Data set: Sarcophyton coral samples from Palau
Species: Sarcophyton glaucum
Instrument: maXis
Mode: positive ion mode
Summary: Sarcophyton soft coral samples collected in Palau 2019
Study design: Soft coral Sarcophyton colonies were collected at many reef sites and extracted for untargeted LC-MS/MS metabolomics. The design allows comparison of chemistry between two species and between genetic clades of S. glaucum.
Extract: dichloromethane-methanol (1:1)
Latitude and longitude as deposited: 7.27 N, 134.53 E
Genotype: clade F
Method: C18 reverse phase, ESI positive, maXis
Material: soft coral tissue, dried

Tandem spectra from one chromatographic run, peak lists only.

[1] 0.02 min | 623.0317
strong (>30%): 540.0039 623.0317
medium (5-30%): 331.9430 393.9647 413.9700 415.9667 455.9828 475.9885 477.9856 541.0073 558.0143
weak (<5%): 351.9497 457.9791 478.9840

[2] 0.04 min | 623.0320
strong (>30%): 540.0040 623.0316
medium (5-30%): 331.9438 351.9523 393.9632 413.9717 415.9671 455.9824 475.9905 477.9848 541.0071 558.0150
weak (<5%): 289.9295 457.9803

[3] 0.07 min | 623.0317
strong (>30%): 540.0034 623.0317
medium (5-30%): 289.9296 331.9434 351.9515 393.9632 413.9714 415.9661 455.9832 475.9894 477.9845 541.0071 558.0153
weak (<5%): 457.9815

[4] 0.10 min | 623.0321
strong (>30%): 540.0045 623.0312
medium (5-30%): 331.9437 393.9632 413.9718 415.9669 455.9835 475.9891 477.9855 541.0072 558.0154
weak (<5%): 289.9315 351.9504 457.9791

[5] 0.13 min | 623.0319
strong (>30%): 477.9854 540.0038 623.0314
medium (5-30%): 331.9433 351.9520 393.9636 413.9697 415.9663 455.9816 475.9900 541.0071 558.0154
weak (<5%): 289.9319 457.9783

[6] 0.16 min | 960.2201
strong (>30%): 339.1826 644.0116
medium (5-30%): 340.1848 341.1967 342.2047 343.2129 357.1956 645.0112

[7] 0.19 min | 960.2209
strong (>30%): 339.1841 644.0111
medium (5-30%): 340.1867 341.2001 342.2043 357.1941 645.0167

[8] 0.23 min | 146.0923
strong (>30%): 87.0107 144.0765 146.0927
medium (5-30%): 60.0427 128.0435 129.0490
weak (<5%): 88.0147 100.0458 102.0606

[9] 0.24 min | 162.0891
strong (>30%): 102.0603 162.0889
medium (5-30%): 84.9945 103.0084 114.0616 116.0781 160.0733
weak (<5%): 88.0421 96.0485 98.0649 103.0633 104.0097 119.0011 137.0143

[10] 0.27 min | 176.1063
strong (>30%): 174.0903 176.1070
medium (5-30%): 84.9943 88.9901 97.0556 112.0811 114.0622 116.0775 117.0249 128.0797
weak (<5%): 96.0484 111.0140

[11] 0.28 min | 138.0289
strong (>30%): 92.0169 94.0327 138.0290
medium (5-30%): 77.9986 79.0067 93.0241 96.0122 110.0299
weak (<5%): 65.0017 95.0366 119.0067 125.0200 136.0120

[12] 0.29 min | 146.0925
strong (>30%): 87.0106 144.0772 146.0922
medium (5-30%): 98.0646 103.9755 113.0000 119.8898
weak (<5%): 88.0176 91.0211 98.9741 102.0584 128.0215 137.9742 144.0226

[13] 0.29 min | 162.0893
strong (>30%): 103.0085 162.0893
medium (5-30%): 60.0418 84.9947 86.0270 96.0478 100.9778 102.0595 103.0606 114.0622 116.0768 121.0631 144.0522 160.0745

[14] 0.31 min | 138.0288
strong (>30%): 92.0168 94.0328 138.0289
medium (5-30%): 65.0007 77.9987 79.0072 93.0239 95.0352 96.0122 110.0299
weak (<5%): 67.0180 80.0141 136.0117

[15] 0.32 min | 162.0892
strong (>30%): 144.0558 162.0899
medium (5-30%): 101.0302 102.0618 103.0106 114.0601 115.0253 116.0796 117.0411 128.0199 143.0481 145.0594 155.0359 160.0730

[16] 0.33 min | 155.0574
strong (>30%): 109.0459 110.0535 155.0571
medium (5-30%): 95.0281 111.0597 137.0446

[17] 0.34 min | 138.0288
strong (>30%): 92.0163 94.0326 138.0285
medium (5-30%): 77.9987 79.0064 93.0236 95.0350 96.0120 110.0306
weak (<5%): 65.0016 111.0339 125.0192 136.0142

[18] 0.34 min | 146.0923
strong (>30%): 87.0113 115.0254 143.0470 144.0545
medium (5-30%): 102.0163 103.9751 105.9745 117.0291 118.0329 121.9913 123.9867 128.0243 144.0749 146.0936

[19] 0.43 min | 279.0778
strong (>30%): 108.0142 124.0588 155.9877 186.0122 204.0249
medium (5-30%): 92.0167 122.0436 213.0951 279.0779
weak (<5%): 95.0285 109.0173 125.0620 205.0276

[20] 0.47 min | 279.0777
strong (>30%): 92.0166 108.0143 124.0590 155.9873 186.0121 204.0250
medium (5-30%): 122.0431 125.0616 205.0291 213.0954 279.0780
weak (<5%): 95.0276

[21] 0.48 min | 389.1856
strong (>30%): 387.1674 389.1858
medium (5-30%): 135.0543 145.0779 157.0802 181.0692 183.0971 267.1609 341.1644 345.1538 359.1770 369.1584 371.1727 373.1921

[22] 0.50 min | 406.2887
strong (>30%): 406.2872
medium (5-30%): 105.0387 131.0595 159.0915 181.1003 372.2531 374.2598 404.2324 404.2680
weak (<5%): 143.0561 147.0919 149.0010 149.0704 163.0524

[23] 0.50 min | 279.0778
strong (>30%): 92.0178 108.0136 124.0584 155.9885 186.0119 204.0253
medium (5-30%): 105.0390 122.0429 125.0583 143.0568 148.0131 194.9152 213.0954 279.0749

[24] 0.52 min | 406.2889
strong (>30%): 406.2878
medium (5-30%): 88.0405 131.0574 145.0404 149.0689 155.0611 173.0777 181.0888 217.0608 219.0800 315.1392 343.1844 374.2616 404.2304

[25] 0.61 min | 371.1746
strong (>30%): 355.1790 371.1741
medium (5-30%): 329.1991 337.1692 353.1618 356.1825
weak (<5%): 183.0972

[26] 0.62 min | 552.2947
strong (>30%): 236.0754
medium (5-30%): 208.0780 237.0799 552.2928

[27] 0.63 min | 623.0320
strong (>30%): 540.0042 623.0312
medium (5-30%): 331.9436 351.9518 393.9643 413.9702 415.9658 455.9823 475.9903 477.9844 541.0076 558.0157
weak (<5%): 289.9311 457.9792

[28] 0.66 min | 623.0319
strong (>30%): 540.0038 623.0320
medium (5-30%): 331.9426 351.9524 393.9643 413.9708 415.9667 455.9839 475.9903 477.9860 541.0062 558.0154
weak (<5%): 289.9309 457.9770

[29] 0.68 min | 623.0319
strong (>30%): 477.9854 540.0045 623.0320
medium (5-30%): 289.9303 331.9435 351.9508 393.9635 413.9715 415.9663 455.9839 457.9773 475.9908 541.0076 558.0151

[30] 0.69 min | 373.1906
strong (>30%): 355.1783 371.1752 373.1911
medium (5-30%): 119.0553 187.0904 197.1126 337.1638 353.1638 356.1830 357.1859
weak (<5%): 107.0561 123.0540 147.0893 171.0877

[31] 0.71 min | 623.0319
strong (>30%): 477.9849 540.0042 623.0315
medium (5-30%): 289.9318 331.9427 351.9514 393.9641 413.9699 415.9669 455.9819 475.9895 541.0082 558.0146
weak (<5%): 457.9783

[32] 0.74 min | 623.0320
strong (>30%): 477.9852 540.0052 623.0319
medium (5-30%): 289.9316 331.9430 351.9506 393.9635 413.9711 415.9672 455.9831 475.9904 541.0076 558.0160
weak (<5%): 457.9796

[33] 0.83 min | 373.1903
strong (>30%): 355.1765 371.1716 373.1896
medium (5-30%): 95.0552 111.0515 121.0701 133.0761 165.0934 253.9590 315.1452 337.1668 353.1673 356.1855 358.1988

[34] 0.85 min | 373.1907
strong (>30%): 355.1789 373.1899
medium (5-30%): 84.9239 145.0747 337.1669 338.1685 356.1830 371.1760
weak (<5%): 120.9480 123.0527 143.0584 247.9157 341.1596 354.1620

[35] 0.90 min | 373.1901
strong (>30%): 355.1792 371.1758 373.1887
medium (5-30%): 100.9403 133.0737 159.0940 313.1252 314.1355 315.1491 337.1629 339.1798 353.1657 356.1827 357.1931

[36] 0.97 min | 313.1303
strong (>30%): 105.0388 107.0563 133.0743 135.0534 157.0772 161.0729 211.1283 269.1762 313.1269
medium (5-30%): 119.0560 149.0733 174.8777 175.0841 210.9320

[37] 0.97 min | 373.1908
strong (>30%): 315.1451 371.1761 373.1894
medium (5-30%): 100.9409 105.0390 107.0548 163.0523 163.0876 213.1171 313.1326 316.1457 353.1693 355.1804 357.1973

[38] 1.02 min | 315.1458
strong (>30%): 315.1461
medium (5-30%): 105.0385 107.0547 121.0720 133.0748 143.0614 145.0763 147.0929 159.0942 161.0719 169.0781 173.0735 175.0903 183.0983

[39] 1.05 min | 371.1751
strong (>30%): 371.1754
medium (5-30%): 107.0549 119.0590 121.0365 135.0522 188.8975 297.9796 313.1290 337.1737 353.1663 354.1635 355.1797 369.1624 369.1935

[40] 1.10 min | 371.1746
strong (>30%): 371.1734
medium (5-30%): 145.0784 155.0709 189.0658 210.8608 224.9204 247.9164 281.1035 288.9704 312.9885 339.1774 353.1711 355.1808 369.1525

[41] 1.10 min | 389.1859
strong (>30%): 355.1783 387.2087 389.1874
medium (5-30%): 288.9121 331.1380 337.1685 356.1785 371.1725 373.1927
weak (<5%): 145.0417 205.0618 343.1803 357.1801 370.1610

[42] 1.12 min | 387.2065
strong (>30%): 355.1801 387.2055
medium (5-30%): 337.1682 341.1290 356.1810 369.1602 369.1932 385.1749
weak (<5%): 313.1653 341.1689

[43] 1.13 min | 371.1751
strong (>30%): 371.1747
medium (5-30%): 353.1551 355.1800 369.1636
weak (<5%): 84.9276 145.0756 160.0631 160.8992 161.0665 247.9207 271.9196 297.9804 355.9467 356.1885

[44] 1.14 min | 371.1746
strong (>30%): 371.1739
medium (5-30%): 337.1685 353.1609 355.1822 369.1585
weak (<5%): 100.9387 133.0728 135.0531 188.8960 229.9024 327.1510 354.1624 355.9439 369.1942

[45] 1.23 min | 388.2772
strong (>30%): 355.1793
medium (5-30%): 337.1663 356.1815 357.1876 369.1625 369.1963
weak (<5%): 58.0281 357.1573

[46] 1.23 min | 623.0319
strong (>30%): 477.9852 540.0043 623.0320
medium (5-30%): 331.9435 351.9523 393.9635 413.9706 415.9650 455.9815 475.9891 541.0056 558.0146
weak (<5%): 289.9318 457.9775

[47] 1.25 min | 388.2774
strong (>30%): 355.1787 356.1818 369.1967
medium (5-30%): 58.0277 337.1678 338.1733 357.1593 369.1606 370.1966
weak (<5%): 371.1833

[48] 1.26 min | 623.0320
strong (>30%): 477.9856 540.0041 623.0318
medium (5-30%): 331.9439 351.9524 393.9635 413.9702 415.9673 455.9825 475.9898 541.0085 558.0137
weak (<5%): 457.9792

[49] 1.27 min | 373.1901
strong (>30%): 371.1727 373.1889
medium (5-30%): 149.0699 157.0791 161.0730 163.0510 177.0705 181.0833 201.1109 276.9650 329.1627 339.1863 355.1767 357.1939

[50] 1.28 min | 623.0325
strong (>30%): 477.9862 540.0041 623.0312
medium (5-30%): 289.9305 331.9445 351.9513 393.9639 413.9697 415.9666 455.9825 475.9903 541.0070 558.0153
weak (<5%): 457.9806

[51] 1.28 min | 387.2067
strong (>30%): 355.1785 369.1925 387.2059
medium (5-30%): 337.1672 356.1793 370.2000
weak (<5%): 327.1794 338.1719 357.1591

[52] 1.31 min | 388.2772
strong (>30%): 355.1791
medium (5-30%): 58.0281 337.1668 356.1814 369.1948 370.1991 388.2784
weak (<5%): 338.1692

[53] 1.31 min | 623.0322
strong (>30%): 540.0042 623.0319
medium (5-30%): 289.9306 331.9435 351.9503 393.9638 413.9715 415.9658 455.9832 475.9904 477.9854 541.0059 558.0137
weak (<5%): 457.9787

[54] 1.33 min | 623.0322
strong (>30%): 540.0042 623.0321
medium (5-30%): 289.9308 331.9451 351.9506 393.9630 413.9707 415.9673 455.9838 475.9915 477.9850 541.0063 558.0148
weak (<5%): 457.9774

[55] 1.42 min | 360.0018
strong (>30%): 183.0949 357.1941 358.1949
medium (5-30%): 105.0394 131.0559 133.0726 135.0531 147.0529 147.0901 155.0558 159.0938 175.0559 299.1465 340.1901

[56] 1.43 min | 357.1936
strong (>30%): 357.1948
medium (5-30%): 91.0211 97.0335 105.0407 127.9947 149.0359 183.0920 220.9192 275.1068 339.1806 355.1780 355.2192

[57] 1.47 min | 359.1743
strong (>30%): 359.1732
medium (5-30%): 357.1909
weak (<5%): 95.0544 105.0364 107.0543 119.0565 133.0738 161.0338 175.0028 185.1069 189.0696 191.0498 248.1390 339.1861

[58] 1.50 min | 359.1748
strong (>30%): 357.1945 359.1750
medium (5-30%): 121.0714 129.0425 133.0760 157.0779 187.0888 207.0981 220.9211 339.1815 357.1594
weak (<5%): 126.9835 147.0567 159.0949

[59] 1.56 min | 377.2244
strong (>30%): 133.0735 145.0748 157.0770 159.0928 173.1091 187.1264 197.1117 215.1253
medium (5-30%): 105.0387 119.0565 131.0585 169.0782 173.0731 299.1880

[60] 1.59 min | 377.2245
strong (>30%): 119.0575 121.0733 131.0574 145.0759 155.0614 159.0925 161.0738 173.0744 173.1104 175.0903 182.0868 195.0966 197.1133 215.1255

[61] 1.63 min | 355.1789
strong (>30%): 339.1836 355.1785
medium (5-30%): 337.1692
weak (<5%): 107.0578 119.0588 133.0735 145.0784 149.0713 157.0746 171.0930 173.1045 327.1849 338.1699 353.2050

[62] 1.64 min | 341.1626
strong (>30%): 341.1634
medium (5-30%): 98.9548 105.0385 123.0566 133.0722 143.0612 152.0562 173.1066 227.1620 232.9120 339.1846
weak (<5%): 161.0731 213.1409 298.1666

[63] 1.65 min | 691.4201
strong (>30%): 355.1793 357.1946
medium (5-30%): 356.1828 358.1985 359.2070

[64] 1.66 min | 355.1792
strong (>30%): 355.1780
medium (5-30%): 337.1689 339.1845 340.1822
weak (<5%): 109.0713 138.9693 172.0720 231.0809 276.8809 311.1837 327.1798 338.1694 353.2124

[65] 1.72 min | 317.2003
strong (>30%): 105.0387 119.0566 131.0580 133.0744 143.0591 145.0752 147.0909 157.0779 159.0931 161.0719 169.0787 171.0945 183.0940 197.1119

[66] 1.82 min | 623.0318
strong (>30%): 477.9854 540.0043 623.0316
medium (5-30%): 289.9314 331.9439 351.9517 393.9631 413.9714 415.9662 455.9817 475.9890 541.0076 558.0159
weak (<5%): 457.9791

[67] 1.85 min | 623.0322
strong (>30%): 540.0049 623.0310
medium (5-30%): 331.9435 351.9507 393.9635 413.9709 415.9661 455.9836 475.9904 477.9852 541.0059 558.0161
weak (<5%): 289.9311 353.9460

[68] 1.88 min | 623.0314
strong (>30%): 477.9854 540.0040 623.0324
medium (5-30%): 289.9288 331.9439 351.9507 393.9626 413.9713 415.9657 455.9817 457.9778 475.9890 541.0072 558.0147

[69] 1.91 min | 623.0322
strong (>30%): 477.9856 540.0043 623.0316
medium (5-30%): 289.9315 331.9445 351.9521 393.9641 413.9709 415.9671 455.9825 457.9793 475.9893 541.0086 558.0150

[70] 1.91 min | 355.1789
strong (>30%): 337.1670 355.1776
medium (5-30%): 105.0404 107.0549 149.0713 177.0691 181.0812 195.0944 235.9396 295.1914 338.1746 339.1805
weak (<5%): 200.9866

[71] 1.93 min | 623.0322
strong (>30%): 477.9852 540.0041 623.0313
medium (5-30%): 289.9300 331.9442 351.9506 393.9631 413.9702 415.9658 455.9833 457.9789 475.9900 541.0074 558.0142

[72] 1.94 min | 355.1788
strong (>30%): 355.1793
medium (5-30%): 90.9434 135.0908 156.0729 157.0358 157.0723 177.0646 188.8971 201.0707 337.1660 338.1729 339.1844 340.1841 353.1984

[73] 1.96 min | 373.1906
strong (>30%): 373.1902
medium (5-30%): 159.0936 355.1797 356.1796 371.1736
weak (<5%): 107.0516 109.0331 133.0727 145.0775 175.0917 178.9171 197.1170 199.0920 337.1602

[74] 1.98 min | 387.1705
strong (>30%): 132.9418 133.0738 161.0341 177.0667 198.0796 204.8672 222.8815 222.9280 240.8862 355.1473 369.1985 371.1767 385.1552 385.2007

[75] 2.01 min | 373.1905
strong (>30%): 355.1793 371.1736 373.1903
medium (5-30%): 84.9929 147.0586 254.9136 327.1466 337.1705
weak (<5%): 105.0390 145.0784 183.0975 195.1596 232.9090 297.1368

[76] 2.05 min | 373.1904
strong (>30%): 84.9936 371.1732 373.1899
medium (5-30%): 177.1405 213.1066 287.1115 297.1985 316.1505 327.1526 327.1803 355.1773 356.1848 357.2018 371.2147

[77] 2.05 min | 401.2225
strong (>30%): 339.1812 341.1984 401.2228
medium (5-30%): 109.0351 115.9295 133.9423 161.0338 247.9167 251.1085 273.1002 317.1566 341.1610 342.1992 399.2053

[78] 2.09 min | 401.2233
strong (>30%): 339.1827 399.2058 401.2222
medium (5-30%): 133.0717 177.0247 202.0416 340.1898 341.2025 353.1661 357.1174 357.1584 357.1967
weak (<5%): 297.9821 343.2097

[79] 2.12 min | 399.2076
strong (>30%): 399.2071
medium (5-30%): 339.1830
weak (<5%): 115.9308 155.0617 340.1850 341.1875

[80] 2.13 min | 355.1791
strong (>30%): 355.1775
medium (5-30%): 105.0384 123.0513 123.0914 133.0751 147.0545 151.0495 161.0744 169.0787 290.1938 327.1955 339.1862 353.1657 353.1990

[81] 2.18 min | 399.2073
strong (>30%): 399.2070
medium (5-30%): 339.1837
weak (<5%): 340.1867 341.1902

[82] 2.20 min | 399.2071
strong (>30%): 399.2062
medium (5-30%): 339.1836
weak (<5%): 82.9732 93.0403 105.0408 121.0360 123.0136 133.9453 171.0977 198.1693 228.9359 340.1860 341.1694 341.1984

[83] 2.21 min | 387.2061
strong (>30%): 387.2061
medium (5-30%): 341.1318
weak (<5%): 203.0484 227.1270 321.1718 325.2139 339.1092 339.1851 353.1614 355.1400 355.1787 357.1967 371.1711 385.1550

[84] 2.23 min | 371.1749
strong (>30%): 198.0827 296.1253 371.1727
medium (5-30%): 109.0353 120.9510 146.0439 219.0788 224.9271 281.1755 297.1277 353.1557 355.1768 369.1609 369.1973

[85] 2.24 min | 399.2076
strong (>30%): 399.2070
medium (5-30%): 339.1851 340.1870 341.1980 367.1435
weak (<5%): 93.0374 129.0424 133.9453 173.0766 175.0923 192.9190 194.9159 253.9146 277.9493

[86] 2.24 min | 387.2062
strong (>30%): 387.2072
medium (5-30%): 84.9261 99.0128 240.8958 257.0679 285.1458 339.1808 341.1300 341.1648 369.1548 369.1905 385.1579 385.1887
weak (<5%): 371.1708

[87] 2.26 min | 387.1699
strong (>30%): 385.1891 387.1736
medium (5-30%): 105.0362 203.0515 240.8949 325.2037 339.1898 341.1248 355.1409 357.1965 369.1586 369.1945 371.1752 385.1548

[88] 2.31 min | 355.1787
strong (>30%): 355.1803
medium (5-30%): 95.0533 107.0532 111.0495 135.0563 164.8977 167.0311 175.0887 189.0295 194.8889 214.9111 337.1627 339.1831 353.1978

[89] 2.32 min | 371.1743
strong (>30%): 369.1558 371.1737
medium (5-30%): 159.0934 160.9010 163.0862 188.8971 199.0917 202.0735 224.9191 247.9203 337.1669 355.1793 355.9449 369.1972

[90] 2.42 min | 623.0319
strong (>30%): 477.9857 540.0034 623.0314
medium (5-30%): 289.9286 331.9441 351.9517 393.9632 413.9720 415.9655 455.9825 475.9894 541.0048 558.0147
weak (<5%): 457.9771

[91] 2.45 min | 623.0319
strong (>30%): 477.9857 540.0042 558.0150 623.0319
medium (5-30%): 289.9316 331.9432 351.9514 393.9639 413.9712 415.9680 455.9824 457.9781 475.9901 541.0074
